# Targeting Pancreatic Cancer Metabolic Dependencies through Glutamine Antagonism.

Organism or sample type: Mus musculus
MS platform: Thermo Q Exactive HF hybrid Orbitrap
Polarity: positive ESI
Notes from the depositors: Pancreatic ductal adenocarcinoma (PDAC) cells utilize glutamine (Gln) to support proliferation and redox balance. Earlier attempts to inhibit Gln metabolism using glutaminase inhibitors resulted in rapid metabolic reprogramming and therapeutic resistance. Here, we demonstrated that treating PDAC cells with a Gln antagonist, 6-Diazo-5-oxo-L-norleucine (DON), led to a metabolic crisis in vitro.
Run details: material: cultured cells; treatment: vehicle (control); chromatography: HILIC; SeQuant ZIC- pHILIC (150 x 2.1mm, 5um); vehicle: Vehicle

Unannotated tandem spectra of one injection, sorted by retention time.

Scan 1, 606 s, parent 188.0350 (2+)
strong (>30%): 78.0226 78.0281 78.0347 78.0439 78.0498 78.0588 121.8864 121.9093 121.9338 121.9520 124.0374 188.0357
medium (5-30%): 121.9795 126.9285

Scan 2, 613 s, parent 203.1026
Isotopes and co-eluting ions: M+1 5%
strong (>30%): 70.0659
medium (5-30%): 78.0161 78.0270 78.0396 78.0487 121.9075 121.9183 121.9302 121.9409 121.9491 121.9593 203.1024
weak (<5%): 78.0626 121.9777

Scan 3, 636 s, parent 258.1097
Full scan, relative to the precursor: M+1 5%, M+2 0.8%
strong (>30%): 104.1075
medium (5-30%): 60.0816 86.0970 98.9847 125.0000 184.0736 258.1102
weak (<5%): 71.0738 78.0399 121.9124 121.9328 121.9564

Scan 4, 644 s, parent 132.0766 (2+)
strong (>30%): 90.0556 132.0769
medium (5-30%): 78.0294 78.0366 78.0467 78.0524 87.0559 121.9183 121.9327 121.9523
weak (<5%): 78.0170 108.8431 114.0666 121.9077

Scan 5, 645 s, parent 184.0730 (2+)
strong (>30%): 86.0971 184.0733
medium (5-30%): 60.0815 71.0736 78.0287 78.0384 78.0496 78.0615 98.9846 121.8897 121.9076 121.9351 121.9606 125.0000

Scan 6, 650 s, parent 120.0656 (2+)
strong (>30%): 56.0503 74.0608
medium (5-30%): 57.0345 78.0280 78.0369 78.0487 78.0601 102.0555 121.9135 121.9304 121.9534 121.9759
weak (<5%): 78.0138 84.0452

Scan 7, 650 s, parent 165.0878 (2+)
strong (>30%): 118.0795
medium (5-30%): 78.0280 89.0685 100.0561 102.0718 121.9409 165.0880
weak (<5%): 60.0573 78.0422 78.0435 78.0541 88.0606 121.9140 121.9640

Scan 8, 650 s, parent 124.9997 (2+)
strong (>30%): 60.0575 78.0678 98.9847 121.9357 125.0001
medium (5-30%): 78.0274 78.0408 78.0474 78.0527 78.0634 108.5730 121.9069 121.9176 121.9572

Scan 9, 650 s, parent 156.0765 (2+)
strong (>30%): 110.0717
medium (5-30%): 78.0257 78.0403 78.0521 82.0533 83.0611 93.0453 95.0609 121.9095 121.9381 121.9614 156.0769
weak (<5%): 56.0504 121.9506

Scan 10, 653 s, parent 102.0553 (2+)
strong (>30%): 56.0503
medium (5-30%): 58.0659 74.0972 78.0277 78.0388 102.0554
weak (<5%): 57.0343 72.0816 78.0157 78.0479 78.0534 78.0624 84.0451 109.5901

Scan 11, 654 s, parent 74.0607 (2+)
strong (>30%): 56.0503 57.0344 74.0608
medium (5-30%): 78.0287 78.0394 78.0476
weak (<5%): 78.0173 78.0437 78.0529 78.0610

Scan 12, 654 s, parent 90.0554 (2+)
strong (>30%): 72.0816 78.0257 78.0482 90.0555
medium (5-30%): 72.7101 78.0152 78.0351 78.0408 78.0536 78.0610 78.0816 93.7658 108.6114 108.6195
